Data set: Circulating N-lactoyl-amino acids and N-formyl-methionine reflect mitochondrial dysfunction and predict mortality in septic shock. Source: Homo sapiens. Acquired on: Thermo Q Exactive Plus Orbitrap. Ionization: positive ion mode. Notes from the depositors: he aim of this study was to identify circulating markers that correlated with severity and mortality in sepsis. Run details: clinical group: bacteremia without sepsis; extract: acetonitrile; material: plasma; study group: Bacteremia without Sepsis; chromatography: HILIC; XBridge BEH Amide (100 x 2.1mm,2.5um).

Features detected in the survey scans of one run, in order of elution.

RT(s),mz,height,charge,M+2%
372,797.460,8.4e5,2,-
372,879.463,8.1e5,-,-
372,756.459,8.1e5,-,-
372,486.489,8.0e5,-,-
372,187.007,7.2e5,-,-
372,896.502,5.7e5,-,-
372,679.516,5.5e5,-,-
372,761.518,5.1e5,-,-
372,469.448,5.0e5,-,-
372,333.956,3.9e5,-,-
372,518.015,3.8e5,-,-
372,187.010,3.5e5,-,-
372,434.984,3.5e5,-,-
372,903.423,3.2e5,-,-
372,87.749,2.6e5,-,-
372,600.018,2.3e5,-,-
372,517.964,2.3e5,-,-
372,135.003,2.3e5,-,-
372,377.945,2.2e5,-,-
372,524.953,2.0e5,-,-
372,89.880,1.2e5,-,-
373,802.018,1.2e6,-,-
373,896.002,1.1e6,1,-
373,773.499,9.7e5,-,-
373,826.481,9.4e5,2,-
373,269.150,5.9e5,-,-
373,268.853,5.1e5,-,-
373,949.485,4.9e5,2,-
373,354.009,2.9e5,-,-
375,681.018,1.3e6,-,-
375,732.497,1.2e6,-,-
375,75.444,1.1e6,-,-
375,633.454,1.0e6,-,-
375,592.452,9.7e5,-,-
375,518.966,9.6e5,-,-
375,715.457,9.2e5,2,-
375,786.954,9.1e5,-,-
375,540.973,8.9e5,-,-
375,931.943,8.8e5,-,-
375,622.977,8.2e5,-,-
375,78.107,6.5e5,-,-
375,809.441,6.0e5,2,-
375,84.556,5.7e5,-,-
375,269.026,4.7e5,-,-
375,810.917,4.6e5,-,-
375,457.467,3.9e5,-,-
375,623.954,3.8e5,-,-
375,244.954,3.4e5,-,-
375,978.505,3.0e5,-,-
375,597.512,2.8e5,-,-
375,360.947,2.8e5,-,-
375,96.329,2.7e5,-,-
375,108.249,2.5e5,-,-
375,824.970,2.3e5,-,-
375,73.551,2.3e5,-,-
375,598.991,2.1e5,-,-
375,102.778,1.7e5,-,-
375,76.775,1.7e5,-,-
376,704.953,1.1e6,-,-
376,660.964,1.1e6,-,-
376,674.456,1.1e6,2,-
376,832.900,1.1e6,-,-
376,646.912,6.5e5,-,-
376,602.922,6.3e5,-,-
376,686.436,5.5e5,-,-
376,427.945,3.5e5,-,-
376,788.934,3.1e5,-,-
376,442.950,1.8e5,-,-
377,520.920,9.6e5,-,-
377,586.891,8.7e5,-,-
377,504.888,8.7e5,-,-
377,422.885,7.5e5,-,-
377,460.924,6.4e5,-,-
377,542.927,5.6e5,-,-
377,356.913,5.3e5,-,-
377,482.906,3.8e5,-,-
377,415.958,3.8e5,-,-
377,378.921,3.4e5,-,-
377,144.048,3.2e5,-,-
377,400.903,2.9e5,-,-
378,160.133,1.0e6,-,-
378,545.019,9.5e5,-,-
378,122.071,7.1e5,-,-
378,503.008,6.8e5,-,-
378,140.068,6.3e5,-,-
378,296.918,5.6e5,-,-
378,281.107,4.8e5,-,-
378,146.118,3.7e5,-,-
378,627.022,3.2e5,-,-
378,585.011,2.9e5,-,-
378,402.882,2.6e5,-,-
379,695.073,1.2e6,1,35
379,717.055,7.9e5,1,32
379,441.034,7.7e5,1,-
379,739.037,6.7e5,1,30
379,151.048,4.3e5,-,-
379,444.016,3.6e5,-,-
379,152.032,3.2e5,-,-
379,173.129,3.2e5,-,-
379,396.987,1.8e5,-,-
379,371.000,1.6e5,-,-
379,632.960,1.3e5,-,-
379,779.029,1.3e5,-,-
379,845.001,1.3e5,-,-
379,214.059,1.2e5,-,-
379,247.004,1.1e5,-,-
379,386.124,9.9e4,-,-
379,231.066,9.3e4,-,-
379,229.050,8.3e4,-,-
380,155.043,5.8e5,-,-
380,176.103,5.2e5,-,-
380,84.044,5.1e5,-,-
380,148.061,4.7e5,-,-
380,159.077,4.3e5,-,-
380,159.113,2.9e5,-,-
380,375.005,2.4e5,-,-
380,353.023,2.3e5,-,-
380,165.051,1.8e5,-,-
380,823.020,1.6e5,-,-
380,162.076,1.6e5,-,-
380,263.056,1.5e5,-,-
380,288.119,1.4e5,-,-
380,219.048,1.0e5,-,-
380,227.064,1.0e5,-,-
380,289.072,8.6e4,-,-
380,288.088,8.0e4,-,-
380,142.035,6.3e4,-,-
380,330.098,5.6e4,-,-
381,376.142,1.0e6,-,-
381,381.079,5.4e5,-,-
381,157.074,2.9e5,-,-
381,86.096,2.3e5,-,-
381,379.150,1.6e5,-,-
381,95.060,1.6e5,-,-
381,109.060,1.4e5,-,-
381,340.112,1.3e5,-,-
381,367.991,1.2e5,-,-
381,187.071,1.2e5,-,-
381,81.045,1.1e5,-,-
381,375.139,7.2e4,-,-
381,144.066,6.1e4,-,-
381,389.974,5.7e4,-,-
381,228.232,5.3e4,-,-
381,87.055,5.0e4,-,-
383,144.985,4.3e5,-,-
383,104.989,3.0e5,-,-
383,359.124,2.2e5,-,-
383,156.070,1.8e5,-,-
383,93.045,8.9e4,-,-
383,82.052,7.6e4,-,-
383,218.125,5.9e4,-,-
383,138.066,5.1e4,-,-
383,906.889,4.7e4,-,-
383,229.155,4.3e4,-,-
383,84.081,4.2e4,-,-
384,340.882,3.9e5,-,-
384,402.882,2.0e5,-,-
384,78.956,2.0e5,-,-
384,570.847,8.3e4,-,-
384,464.883,8.0e4,-,-
384,486.839,6.6e4,-,-
384,526.883,6.1e4,-,-
384,676.810,5.5e4,-,-
385,380.875,1.7e5,-,-
385,486.865,9.7e4,-,-
385,548.865,6.3e4,-,-
385,552.810,6.3e4,-,-
385,654.830,6.0e4,-,-
385,592.829,5.4e4,-,-
385,632.847,4.9e4,-,-
386,171.169,6.9e5,-,-
386,162.113,6.6e5,-,-
386,257.074,4.9e5,1,-
386,339.155,3.1e5,-,-
386,279.056,2.2e5,-,-
386,129.139,2.0e5,-,-
386,257.062,1.5e5,-,-
386,301.038,1.1e5,-,-
386,250.892,8.5e4,-,-
386,279.044,7.8e4,-,-
386,179.118,7.5e4,-,-
386,323.020,7.2e4,-,-
386,184.920,7.1e4,-,-
386,266.124,5.4e4,-,-
386,177.102,4.9e4,-,-
386,290.884,4.3e4,-,-
387,360.150,3.4e5,-,-
387,337.153,1.3e5,-,-
387,399.128,1.2e5,-,-
387,191.066,9.2e4,-,-
387,349.111,8.7e4,-,-
387,359.181,8.0e4,-,-
387,288.004,6.2e4,-,-
387,213.123,4.4e4,-,-
387,325.113,4.3e4,-,-
389,506.140,2.8e5,1,-
390,253.574,1.4e5,-,-
390,368.002,1.3e5,-,-
390,145.097,1.0e5,-,-
390,158.081,8.9e4,-,-
391,346.020,5.2e5,1,-
391,484.158,5.2e5,1,-
391,204.913,4.4e5,-,-
391,246.924,3.3e5,-,-
391,298.101,2.3e5,-,-
391,320.035,2.0e5,-,-
391,365.203,2.0e5,-,-
391,286.916,1.7e5,-,-
391,310.877,1.5e5,-,-
391,371.223,1.4e5,-,-
391,352.888,1.0e5,-,-
391,478.980,1.0e5,-,-
391,500.962,9.2e4,-,-
391,328.927,8.0e4,-,-
391,224.095,7.2e4,-,-
391,153.159,5.9e4,-,-
391,87.046,4.7e4,-,-
391,89.042,4.3e4,-,-
392,205.118,8.5e5,-,-
392,298.053,7.1e5,1,8
392,284.870,6.2e5,-,-
392,189.087,5.7e5,-,-
392,364.171,4.5e5,-,-
392,114.066,2.7e5,-,-
392,317.056,2.6e5,1,-
392,456.999,2.6e5,-,-
392,194.118,2.4e5,1,-
392,111.055,2.0e5,-,-
392,371.187,1.9e5,-,-
392,108.056,1.8e5,-,-
392,286.104,1.7e5,-,-
392,480.187,1.7e5,1,-
392,479.202,1.6e5,1,-
392,263.124,1.6e5,-,-
392,337.142,1.6e5,-,-
392,125.071,1.5e5,-,-
392,70.065,1.2e5,-,-
392,213.087,1.1e5,-,-
392,91.054,1.0e5,-,-
392,128.071,8.7e4,-,-
392,135.096,8.3e4,-,-
392,330.599,7.6e4,-,-
392,554.966,7.1e4,-,-
392,166.086,6.2e4,-,-
392,152.071,6.1e4,-,-
392,134.118,5.8e4,-,-
392,285.120,5.6e4,-,-
392,100.039,5.6e4,-,-
392,119.086,5.5e4,-,-
392,314.147,5.0e4,-,-
392,172.172,5.0e4,-,-
392,172.097,4.7e4,-,-
392,258.110,4.6e4,-,-
392,85.028,4.4e4,-,-
394,84.044,8.8e5,1,-
394,132.066,8.3e5,-,-
394,382.837,8.2e5,-,-
394,116.071,7.8e5,1,-
394,191.103,7.7e5,1,-
394,137.983,5.6e5,-,-
394,183.965,5.0e5,-,-
394,435.017,3.8e5,1,14
394,502.786,3.0e5,-,-
394,404.819,3.0e5,-,-
394,205.082,2.8e5,-,-
394,241.070,2.8e5,2,-
394,257.933,2.8e5,-,-
394,413.035,2.6e5,-,-
394,240.906,2.6e5,-,-
394,157.061,2.5e5,-,-
394,133.028,2.5e5,-,-
394,264.884,2.3e5,-,-
394,144.934,2.2e5,-,-
394,144.982,2.1e5,-,-
394,278.862,1.9e5,-,-
394,106.050,1.9e5,-,-
394,238.092,1.9e5,-,-
394,524.769,1.6e5,-,-
394,217.082,1.5e5,-,-
394,158.913,1.5e5,-,-
394,622.736,1.5e5,-,-
394,90.055,1.2e5,-,-
394,133.061,1.2e5,-,-
394,375.187,1.2e5,-,-
394,309.130,1.2e5,-,-
394,398.811,1.1e5,-,-
394,274.093,1.1e5,1,-
394,231.098,1.1e5,-,-
394,192.050,1.0e5,-,-
394,171.076,9.6e4,-,-
394,292.102,9.6e4,-,-
394,214.032,7.9e4,-,-
394,89.035,6.9e4,-,-
394,194.102,6.8e4,-,-
394,576.947,6.6e4,-,-
394,348.071,6.5e4,-,-
394,219.098,6.0e4,-,-
394,454.156,5.9e4,-,-
394,101.035,5.8e4,-,-
394,172.133,5.3e4,-,-
394,214.090,5.0e4,-,-
394,199.181,4.8e4,-,-
394,266.106,4.7e4,-,-
394,243.134,4.6e4,-,-
394,250.988,4.5e4,-,-
394,97.076,4.5e4,-,-
394,120.011,4.4e4,-,-
394,117.066,4.3e4,-,-
394,279.159,4.3e4,-,-
395,143.118,9.1e5,1,-
395,172.072,2.0e5,-,-
395,297.108,2.0e5,-,-
395,70.065,1.6e5,-,-
395,426.801,1.2e5,-,-
395,363.223,1.0e5,-,-
395,310.113,8.8e4,-,-
395,230.116,8.5e4,-,-
395,300.844,8.0e4,-,-
395,262.176,7.3e4,-,-
395,136.062,6.7e4,-,-
395,546.751,6.3e4,-,-
395,182.081,5.8e4,-,-
395,113.071,5.8e4,-,-
395,148.074,4.8e4,-,-
395,327.008,4.4e4,-,-
396,74.097,5.6e5,1,-
396,286.140,3.0e5,1,-
396,407.214,1.4e5,-,-
396,180.894,1.3e5,-,-
396,261.108,6.3e4,-,-
396,322.825,5.1e4,-,-
397,122.081,1.1e6,-,-
397,75.055,3.8e5,-,-
397,180.088,2.3e5,-,-
397,270.885,1.7e5,-,-
397,286.916,1.2e5,-,-
397,188.176,8.3e4,-,-
397,99.067,6.6e4,-,-
397,146.081,4.3e4,-,-
398,318.129,3.6e5,-,-
398,124.087,2.2e5,-,-
398,365.174,1.6e5,-,-
398,204.111,9.2e4,-,-
398,287.172,8.8e4,-,-
398,112.051,4.9e4,-,-
400,114.055,3.8e5,-,-
400,86.059,2.4e5,-,-
400,124.037,1.8e5,-,-
401,129.066,1.2e6,-,-
401,159.076,9.5e5,-,-
401,349.017,7.1e5,-,-
401,143.082,6.2e5,-,-
401,78.768,3.6e5,-,-
401,292.765,2.2e5,-,-
401,75.946,1.8e5,-,-
401,145.097,1.1e5,-,-
402,88.039,1.1e6,-,-
402,645.118,9.2e5,1,-
402,295.857,5.6e5,-,-
402,146.044,5.0e5,-,-
402,74.060,2.8e5,-,-
402,73.398,2.2e5,-,-
402,101.071,2.2e5,-,-
402,101.047,1.6e5,-,-
402,217.082,1.4e5,-,-
403,166.026,1.2e6,-,-
403,73.273,1.2e6,-,-
403,175.031,1.1e6,-,-
403,665.075,1.1e6,-,-
403,826.101,9.4e5,-,-
403,390.082,9.4e5,-,-
403,498.060,7.1e5,-,-
403,507.055,6.2e5,-,-
403,339.036,6.0e5,-,-
403,290.377,5.6e5,-,-
403,77.800,5.1e5,-,-
403,82.759,4.9e5,-,-
403,627.128,4.7e5,-,-
403,134.045,3.4e5,-,-
403,330.845,2.9e5,-,-
403,176.055,2.3e5,-,-
403,293.437,2.2e5,-,-
403,73.524,2.1e5,-,-
403,125.986,2.0e5,-,-
404,287.055,1.2e6,-,-
404,86.060,9.2e5,-,-
404,376.064,3.6e5,-,-
404,515.036,3.4e5,-,-
404,676.046,3.1e5,-,-
404,247.099,1.1e5,-,-
404,70.065,1.1e5,-,-
405,371.075,9.5e5,-,-
405,429.011,4.8e5,-,-
405,683.064,3.7e5,-,-
405,307.114,3.3e5,-,-
405,369.001,2.9e5,-,-
405,140.002,2.2e5,-,-
405,205.082,2.1e5,-,-
405,85.076,1.6e5,-,-
405,507.556,1.6e5,-,-
